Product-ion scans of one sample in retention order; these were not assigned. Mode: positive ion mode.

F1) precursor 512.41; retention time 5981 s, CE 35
```text
301.14  31
327.17  92
494.78  305
495.40  1000
```

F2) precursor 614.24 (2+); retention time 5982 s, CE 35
```text
305.43  135
306.64  230
307.47  660
308.57  247
309.51  198
415.28  223
472.87  122
510.60  147
553.17  120
567.59  206
578.68  201
595.40  347
596.39  412
597.33  1000
```

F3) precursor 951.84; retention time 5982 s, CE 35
```text
375.72  36
431.23  116
433.37  59
567.48  39
586.59  42
683.47  38
685.19  37
697.12  57
753.64  42
915.72  85
932.95  64
933.79  41
935.90  1000
952.00  91
```

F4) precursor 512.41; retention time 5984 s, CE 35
```text
300.93  54
327.17  36
495.24  1000
```

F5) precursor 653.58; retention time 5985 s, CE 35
```text
201.01  101
214.97  142
218.96  111
311.44  50
323.10  56
355.53  105
369.41  71
383.36  461
389.32  130
401.26  140
407.02  89
443.41  96
471.75  58
635.50  1000
```

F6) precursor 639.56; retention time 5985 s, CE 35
```text
282.33  488
283.33  281
333.42  282
335.45  448
365.40  131
389.18  317
390.31  271
391.32  151
555.49  124
595.75  1000
607.25  147
612.52  126
622.60  277
623.38  593
```

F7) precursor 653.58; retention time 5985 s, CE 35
```text
200.92  198
204.86  100
265.18  102
299.23  98
355.09  134
383.28  500
384.47  281
389.74  109
401.25  256
418.66  121
569.79  144
603.04  107
620.46  105
636.50  1000
```

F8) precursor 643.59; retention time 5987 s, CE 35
```text
308.34  65
335.39  1000
336.40  296
337.54  28
341.36  48
395.45  32
503.27  33
527.77  31
558.51  32
569.39  49
589.51  35
597.52  76
625.45  214
643.74  119
```

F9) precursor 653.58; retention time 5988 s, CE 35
```text
215.07  217
239.10  95
265.27  131
355.30  140
371.31  93
383.42  602
389.24  149
401.32  242
443.35  150
579.23  100
599.49  303
607.27  109
635.01  338
635.64  1000
```

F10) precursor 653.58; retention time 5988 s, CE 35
```text
202.95  160
314.09  212
333.12  258
369.34  158
372.38  153
383.26  669
384.35  208
389.41  176
401.21  159
407.52  168
587.81  154
596.51  183
635.72  507
636.61  1000
```

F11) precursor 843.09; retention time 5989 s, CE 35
```text
350.15  390
361.48  384
379.67  454
445.20  522
507.15  486
563.82  458
591.28  430
599.35  410
713.57  1000
769.35  375
782.57  400
810.60  496
811.54  503
824.19  713
```

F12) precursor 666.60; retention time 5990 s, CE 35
```text
254.66  354
309.29  265
311.36  195
370.83  226
407.19  226
425.43  305
461.60  236
491.68  328
497.24  387
505.96  190
551.50  296
607.17  206
634.82  590
648.52  1000
```

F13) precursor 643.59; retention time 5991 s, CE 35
```text
221.28  29
283.41  36
335.42  1000
336.43  156
353.31  38
378.29  23
499.73  25
580.20  24
597.14  32
624.96  74
625.64  139
626.44  33
627.65  23
643.76  60
```

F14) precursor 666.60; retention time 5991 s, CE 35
```text
311.47  222
326.13  157
389.43  207
417.32  336
544.44  291
565.58  258
579.51  151
593.17  371
597.02  179
613.23  224
621.64  390
631.47  209
649.23  1000
649.98  324
```

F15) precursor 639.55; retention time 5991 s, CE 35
```text
311.22  76
319.29  81
369.26  212
371.27  316
373.12  62
375.18  49
387.14  182
389.33  708
406.98  436
491.29  50
551.30  53
611.47  320
621.44  1000
622.68  62
```

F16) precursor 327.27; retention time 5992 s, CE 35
```text
214.18  25
228.20  23
249.29  20
250.22  40
282.25  1000
310.26  502
```

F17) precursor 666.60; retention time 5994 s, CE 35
```text
325.53  149
431.34  212
494.41  259
576.50  158
585.64  151
589.42  158
603.45  303
610.35  531
613.40  158
620.71  184
622.28  401
634.62  213
647.74  339
648.57  1000
```

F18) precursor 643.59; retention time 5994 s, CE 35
```text
283.26  75
308.73  37
335.41  1000
336.44  309
339.21  42
437.25  55
439.24  52
501.70  47
585.51  77
597.54  76
608.44  43
624.49  36
625.48  179
643.67  93
```

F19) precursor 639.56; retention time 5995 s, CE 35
```text
249.24  68
285.05  53
369.34  216
371.32  181
373.33  88
387.05  83
389.23  792
391.25  54
406.49  186
407.12  257
423.19  52
451.30  53
611.50  300
621.48  1000
```

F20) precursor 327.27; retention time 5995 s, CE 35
```text
249.03  26
250.27  42
282.25  1000
292.14  24
310.16  477
```

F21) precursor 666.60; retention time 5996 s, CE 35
```text
351.15  302
419.30  236
495.51  243
545.14  268
576.27  227
582.56  194
589.46  215
603.26  320
609.22  246
620.11  266
625.59  279
635.20  238
648.32  1000
649.21  469
```

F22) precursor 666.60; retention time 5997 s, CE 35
```text
389.43  264
460.55  299
526.19  180
579.39  240
593.12  183
593.84  198
594.93  203
607.35  243
609.55  271
614.49  207
639.49  192
649.00  829
649.63  1000
650.44  644
```

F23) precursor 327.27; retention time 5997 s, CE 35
```text
123.05  20
250.30  31
282.25  1000
300.13  25
309.32  23
310.34  439
```

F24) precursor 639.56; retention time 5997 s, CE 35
```text
233.07  78
331.38  91
369.34  292
371.26  169
387.27  115
389.29  1000
407.02  602
430.19  68
507.29  108
593.27  158
603.29  98
611.59  314
620.76  167
621.53  897
```

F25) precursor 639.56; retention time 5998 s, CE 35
```text
247.11  76
282.33  858
333.33  132
369.41  59
371.12  88
389.27  182
390.29  238
407.47  129
408.28  59
594.77  1000
611.60  122
612.58  122
621.51  298
622.53  324
```

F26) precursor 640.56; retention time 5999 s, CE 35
```text
247.29  83
282.26  1000
333.47  126
371.31  91
389.29  253
390.37  208
406.95  108
591.29  75
594.73  886
611.56  85
612.55  137
621.56  324
622.60  380
623.47  78
```

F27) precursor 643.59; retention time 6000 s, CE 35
```text
327.28  322
335.59  1000
336.45  840
337.52  539
450.95  296
498.62  178
523.08  722
539.17  208
587.30  146
609.24  178
625.79  390
626.53  692
627.32  989
643.62  222
```

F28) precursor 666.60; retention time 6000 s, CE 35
```text
324.38  177
357.23  368
416.35  197
470.72  371
475.05  183
501.13  198
579.81  248
600.95  193
619.43  380
621.48  348
622.42  443
633.76  239
649.94  498
650.88  1000
```

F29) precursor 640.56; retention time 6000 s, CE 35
```text
282.24  597
283.30  326
333.35  151
335.39  222
373.47  122
389.48  83
390.30  78
391.22  139
580.92  74
595.00  119
595.73  1000
605.65  119
622.59  232
623.51  339
```

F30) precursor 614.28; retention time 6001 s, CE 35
```text
294.52  92
306.50  141
307.41  612
313.10  104
393.09  236
505.39  103
509.63  111
546.51  123
567.86  209
578.37  271
582.53  148
595.43  185
596.83  311
597.47  1000
```

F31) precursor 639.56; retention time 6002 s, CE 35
```text
282.24  1000
333.47  194
371.22  85
389.34  261
390.25  172
406.93  85
407.85  82
566.45  66
594.61  664
611.64  67
612.55  82
621.49  317
622.46  368
623.42  57
```

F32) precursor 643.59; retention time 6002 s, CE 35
```text
229.03  160
311.15  151
335.47  919
336.44  917
355.32  114
373.05  163
497.54  148
521.12  120
523.14  556
597.01  189
598.59  119
609.18  349
626.61  1000
627.40  472
```

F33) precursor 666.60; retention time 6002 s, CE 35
```text
283.51  312
310.31  465
389.47  448
399.43  226
489.49  229
494.05  240
496.35  259
519.51  374
554.44  237
594.72  503
601.14  1000
622.92  260
650.09  965
650.93  878
```

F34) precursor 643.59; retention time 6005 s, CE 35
```text
207.15  187
237.06  143
322.96  149
335.49  1000
336.56  750
469.43  216
523.02  190
536.50  117
608.60  246
609.40  169
613.22  132
625.99  213
626.74  554
627.45  645
```

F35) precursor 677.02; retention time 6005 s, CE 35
```text
224.28  188
328.13  183
347.27  179
411.34  241
417.46  217
547.15  252
595.10  270
609.55  169
631.42  283
640.83  315
641.52  164
658.59  1000
659.54  689
676.66  191
```

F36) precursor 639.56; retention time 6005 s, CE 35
```text
282.32  766
283.31  549
333.38  272
335.38  399
389.51  128
390.47  262
391.32  176
408.03  177
567.12  123
595.57  1000
596.26  107
622.56  163
623.49  457
624.24  178
```

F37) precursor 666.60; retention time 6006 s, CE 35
```text
283.44  362
311.27  333
378.94  342
395.50  326
605.38  245
609.99  330
615.56  374
619.48  466
622.19  333
623.40  289
633.53  389
650.39  688
651.04  1000
651.68  435
```

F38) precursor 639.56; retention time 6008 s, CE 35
```text
282.28  667
283.27  442
333.33  217
335.38  251
389.23  99
390.39  245
409.02  138
581.37  121
595.49  1000
605.32  112
612.58  148
613.58  111
622.57  368
623.53  466
```

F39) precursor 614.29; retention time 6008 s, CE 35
```text
307.37  147
315.04  53
381.26  64
415.28  109
465.34  46
509.17  48
553.49  38
567.67  37
568.55  96
569.75  38
578.23  49
582.40  37
595.80  150
597.28  1000
```

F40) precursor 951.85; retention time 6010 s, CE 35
```text
380.28  27
431.09  257
441.11  27
543.58  44
607.85  41
679.23  25
697.55  182
701.52  42
707.27  47
817.30  33
907.28  43
917.35  26
933.03  35
935.87  1000
```

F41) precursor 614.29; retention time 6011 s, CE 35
```text
265.38  73
271.05  99
307.39  95
315.08  91
415.37  160
479.47  71
526.19  60
553.34  79
567.64  130
578.53  68
579.23  116
595.50  172
596.68  347
597.41  1000
```

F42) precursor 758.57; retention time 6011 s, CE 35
```text
447.23  260
483.43  187
486.27  168
490.36  334
496.20  211
644.51  283
699.05  298
699.93  211
706.48  198
722.76  176
739.73  1000
740.59  461
741.46  328
758.64  201
```

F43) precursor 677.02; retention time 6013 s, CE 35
```text
224.99  119
325.33  99
374.95  171
419.10  144
512.11  119
529.38  147
545.66  108
577.36  124
616.97  152
626.77  169
630.25  183
640.65  281
658.77  1000
659.76  595
```

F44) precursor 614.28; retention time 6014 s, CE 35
```text
176.99  37
283.20  32
307.41  115
315.10  63
415.31  205
426.61  35
509.13  55
567.99  68
577.58  42
579.05  56
582.82  65
595.76  101
596.75  160
597.39  1000
```

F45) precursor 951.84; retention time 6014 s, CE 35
```text
405.05  64
431.21  218
433.29  57
472.13  62
651.34  31
697.67  247
701.48  137
713.50  44
875.34  46
891.73  46
933.56  102
934.52  94
935.91  1000
951.75  76
```

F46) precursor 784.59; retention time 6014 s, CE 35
```text
489.07  290
529.36  321
535.29  236
636.88  183
638.84  219
684.10  262
691.37  343
701.32  249
716.33  414
717.30  184
726.39  176
747.57  312
765.57  466
766.29  1000
```

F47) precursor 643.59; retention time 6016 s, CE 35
```text
333.30  97
335.39  1000
336.51  274
411.51  94
554.88  74
583.65  102
597.22  75
597.88  145
607.86  91
612.39  103
625.44  363
626.07  121
626.77  114
643.72  405
```

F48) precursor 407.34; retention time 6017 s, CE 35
```text
133.01  456
150.99  89
176.98  181
212.91  111
239.18  1000
257.04  239
300.98  155
319.29  152
347.24  89
349.30  98
363.27  106
371.31  126
389.43  230
390.40  77
```

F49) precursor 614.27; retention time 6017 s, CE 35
```text
265.02  61
307.49  190
309.43  50
315.13  124
415.23  102
509.38  50
547.33  67
553.29  65
566.99  51
568.65  69
572.18  78
595.38  103
596.71  357
597.36  1000
```

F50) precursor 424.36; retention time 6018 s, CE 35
```text
406.18  145
407.30  1000
```

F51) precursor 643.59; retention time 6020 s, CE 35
```text
309.37  59
335.40  1000
336.53  251
497.47  35
511.57  30
555.40  33
559.79  35
583.53  50
597.42  52
602.24  43
607.54  34
625.34  157
626.38  47
643.82  102
```

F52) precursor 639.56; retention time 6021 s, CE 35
```text
249.16  96
301.15  76
311.23  83
369.18  216
371.26  354
373.35  68
386.98  79
389.27  845
406.83  655
430.11  68
565.37  62
611.43  364
621.40  1000
622.52  61
```

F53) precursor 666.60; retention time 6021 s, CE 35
```text
307.14  266
309.41  148
312.59  208
386.32  179
389.26  183
597.18  155
603.36  221
604.36  215
607.00  154
618.33  205
621.23  162
631.52  212
649.61  1000
650.82  194
```

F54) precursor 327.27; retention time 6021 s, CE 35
```text
144.92  23
228.15  24
249.25  20
250.23  66
282.26  1000
300.42  31
310.19  646
311.19  28
```

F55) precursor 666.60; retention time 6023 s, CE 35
```text
363.42  95
392.38  110
481.42  89
498.39  130
571.37  149
585.61  94
603.37  98
604.39  124
617.45  147
630.69  364
635.63  117
642.75  113
648.47  1000
649.20  125
```

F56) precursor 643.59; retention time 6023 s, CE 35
```text
283.32  89
335.43  1000
336.39  196
369.35  78
435.38  76
527.47  70
576.02  72
583.49  108
585.87  64
597.68  161
607.49  117
625.22  265
626.36  73
643.69  176
```

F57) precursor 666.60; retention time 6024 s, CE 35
```text
311.36  228
323.17  109
389.35  138
406.73  155
407.35  112
415.17  248
417.32  166
421.12  277
499.43  108
509.24  119
555.76  172
631.52  308
635.48  165
649.43  1000
```

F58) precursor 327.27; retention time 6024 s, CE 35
```text
228.05  27
250.25  23
282.27  1000
292.31  27
309.31  31
310.27  476
```

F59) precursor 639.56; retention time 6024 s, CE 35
```text
205.10  46
303.25  45
341.24  48
369.32  191
371.35  180
373.25  69
387.13  82
389.32  739
406.30  119
407.07  435
430.21  67
611.53  161
621.46  1000
622.46  78
```

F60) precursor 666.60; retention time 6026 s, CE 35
```text
311.26  207
389.14  171
465.28  107
532.42  134
535.21  144
579.39  251
593.34  119
597.16  113
631.37  183
632.25  151
637.09  102
648.75  161
649.50  1000
650.48  170
```

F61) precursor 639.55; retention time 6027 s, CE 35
```text
249.18  99
311.28  66
369.36  120
371.18  258
373.32  47
389.27  961
406.76  423
407.48  46
525.17  48
604.40  54
611.64  312
620.78  136
621.47  1000
622.19  82
```

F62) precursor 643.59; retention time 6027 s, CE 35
```text
327.22  156
335.39  987
336.40  944
337.52  380
371.15  219
421.23  170
439.26  155
459.44  133
583.88  203
608.62  168
609.42  310
626.40  1000
627.32  980
643.67  582
```

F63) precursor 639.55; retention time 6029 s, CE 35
```text
282.24  787
333.35  134
369.42  132
371.30  294
372.19  128
389.05  382
390.31  233
406.91  200
407.97  147
594.67  1000
611.51  131
612.56  145
621.41  403
622.55  668
```

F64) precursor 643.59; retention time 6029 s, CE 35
```text
311.33  200
335.46  982
336.40  768
337.45  342
353.27  192
523.22  338
559.29  283
586.53  180
591.29  223
598.75  185
609.02  380
626.60  1000
627.48  296
643.73  463
```

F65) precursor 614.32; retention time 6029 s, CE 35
```text
220.87  48
305.37  48
307.47  148
315.24  48
351.32  56
371.29  44
415.32  371
479.05  48
567.43  74
568.50  46
582.53  32
595.78  105
596.63  147
597.34  1000
```

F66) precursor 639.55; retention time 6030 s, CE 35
```text
282.28  622
283.20  515
333.22  387
334.96  453
372.31  184
390.22  206
391.25  459
409.09  227
595.10  383
595.76  1000
612.24  273
622.53  393
623.51  827
624.18  339
```

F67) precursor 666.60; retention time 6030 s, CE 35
```text
310.38  272
311.35  277
389.24  223
406.88  175
417.56  211
429.76  187
587.36  213
605.25  157
615.25  163
619.25  242
622.59  267
632.07  212
650.57  1000
651.44  149
```

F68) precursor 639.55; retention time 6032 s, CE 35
```text
282.33  1000
333.35  119
370.45  96
371.33  178
388.57  76
389.41  355
390.35  205
407.05  155
407.92  153
594.63  645
611.67  118
612.46  93
621.48  570
622.54  618
```

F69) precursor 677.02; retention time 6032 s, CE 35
```text
219.23  135
237.12  158
431.67  150
505.43  141
602.78  144
616.85  174
618.05  228
631.31  220
640.82  109
641.50  176
642.24  121
645.32  132
658.10  388
658.78  1000
```

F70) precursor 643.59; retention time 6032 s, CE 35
```text
311.36  184
327.35  127
331.06  121
335.32  678
336.33  848
363.79  153
459.40  262
555.22  117
573.44  216
598.57  120
608.83  178
626.49  309
627.27  1000
643.54  199
```

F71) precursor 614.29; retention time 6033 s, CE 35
```text
283.14  41
306.56  56
307.39  105
333.52  43
361.35  50
375.13  46
397.23  40
415.32  1000
509.21  38
567.69  96
578.04  65
595.45  128
596.81  480
597.49  515
```

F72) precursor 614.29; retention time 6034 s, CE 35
```text
307.39  115
308.42  41
309.28  54
315.15  33
327.22  43
371.17  46
397.24  34
415.21  1000
567.94  61
572.26  82
582.02  44
595.37  55
596.40  159
597.36  638
```

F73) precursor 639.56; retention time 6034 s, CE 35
```text
265.27  131
282.30  1000
333.22  186
370.30  113
371.30  256
389.17  648
390.37  435
406.81  395
407.75  188
594.67  968
611.53  327
612.61  197
621.49  841
622.49  834
```

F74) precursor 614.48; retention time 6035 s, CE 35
```text
221.17  51
265.17  40
307.41  32
309.09  55
314.85  28
326.98  39
371.23  31
397.02  43
415.32  1000
565.29  27
572.52  57
579.18  39
596.66  285
597.35  549
```

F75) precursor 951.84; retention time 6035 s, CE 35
```text
431.19  137
683.27  43
697.56  139
699.24  63
701.34  108
761.52  53
769.75  43
821.96  55
905.83  99
917.90  49
933.31  88
934.55  104
935.89  1000
951.93  72
```

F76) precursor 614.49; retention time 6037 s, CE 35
```text
176.95  40
221.04  38
265.18  44
307.20  62
308.97  54
327.38  27
371.15  35
397.08  31
415.20  1000
571.89  30
573.17  22
579.29  32
596.27  92
597.23  523
```

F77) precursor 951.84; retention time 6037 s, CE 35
```text
430.35  122
431.24  415
432.32  220
433.16  93
509.06  93
603.86  115
629.82  92
654.87  102
699.45  467
832.35  127
865.95  92
919.51  102
936.66  1000
937.93  879
```

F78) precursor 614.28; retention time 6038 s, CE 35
```text
220.96  26
265.09  34
307.38  96
308.47  39
327.16  61
371.24  45
415.21  1000
509.48  26
547.45  26
567.51  26
572.26  51
579.21  26
595.53  77
597.15  421
```

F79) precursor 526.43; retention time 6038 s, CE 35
```text
209.19  22
271.03  28
315.05  25
327.18  70
477.21  20
495.24  42
509.17  1000
```

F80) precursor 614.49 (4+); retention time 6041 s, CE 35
```text
221.10  29
265.07  30
307.46  35
309.23  32
327.22  41
371.28  41
415.18  1000
565.27  44
571.79  23
579.08  39
582.36  21
595.93  28
596.63  132
597.31  341
```

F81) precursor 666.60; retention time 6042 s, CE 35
```text
311.22  144
341.33  124
407.18  151
415.21  147
417.52  214
519.58  140
552.47  260
580.49  133
619.63  151
622.87  169
632.45  119
640.73  115
650.39  1000
651.26  315
```

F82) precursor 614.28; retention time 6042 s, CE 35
```text
177.10  23
221.07  23
307.35  86
371.29  40
397.16  29
415.30  1000
547.39  23
567.57  26
568.40  30
572.60  26
577.88  39
595.70  65
596.77  161
597.45  229
```

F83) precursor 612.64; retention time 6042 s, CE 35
```text
226.93  154
305.55  463
309.78  120
379.43  117
406.71  109
531.22  132
538.34  153
545.25  106
567.26  228
576.47  245
577.46  194
581.17  125
594.51  1000
595.41  342
```

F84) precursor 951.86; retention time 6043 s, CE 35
```text
325.32  31
431.22  154
448.67  66
621.48  28
649.55  46
663.63  50
697.33  98
701.48  55
836.37  35
863.44  28
905.84  52
907.59  28
933.29  27
935.80  1000
```

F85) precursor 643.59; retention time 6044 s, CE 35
```text
308.27  62
335.41  1000
336.44  249
345.42  54
389.11  56
481.61  47
511.40  51
555.14  75
583.49  126
597.52  67
608.26  103
624.96  158
625.73  289
643.81  153
```

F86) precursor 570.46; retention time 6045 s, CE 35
```text
221.12  39
265.15  41
283.10  22
327.32  27
371.19  1000
552.39  161
553.28  547
```

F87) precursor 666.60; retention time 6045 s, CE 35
```text
293.23  117
337.20  120
338.27  137
372.28  188
389.41  155
423.47  107
434.53  129
477.54  100
581.32  102
598.04  139
622.52  381
637.21  157
650.55  1000
651.47  202
```

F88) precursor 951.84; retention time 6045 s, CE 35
```text
431.02  402
432.21  82
449.35  116
673.36  95
683.40  88
686.45  142
697.36  123
698.66  128
702.44  143
755.37  96
934.80  125
935.83  646
936.74  1000
937.44  82
```

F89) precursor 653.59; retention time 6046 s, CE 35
```text
215.06  109
355.32  106
383.38  565
387.19  106
389.32  151
401.32  149
403.31  106
439.39  158
445.26  135
599.69  141
604.23  113
617.59  180
634.73  303
635.53  1000
```

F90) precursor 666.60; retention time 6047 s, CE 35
```text
311.28  251
336.59  120
415.07  154
464.62  170
498.29  431
565.36  149
566.52  132
592.32  134
610.08  254
617.48  148
631.27  278
634.70  193
648.33  1000
649.56  229
```

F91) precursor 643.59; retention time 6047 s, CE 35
```text
283.21  65
308.26  83
335.48  1000
336.33  335
392.36  70
469.41  101
525.29  79
594.49  78
607.67  182
615.48  60
625.12  163
625.76  265
626.44  121
643.66  243
```

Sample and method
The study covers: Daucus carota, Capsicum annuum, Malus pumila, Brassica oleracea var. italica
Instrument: LTQ-FT (Thermo Fisher Scientific)
Sample: organism: Vitis sp.; tissue: flesh of fruit; isolate: KDRI2022_SE62_KP007
Dataset: LC-MS analysis of 15 vegetables and fruits
Repository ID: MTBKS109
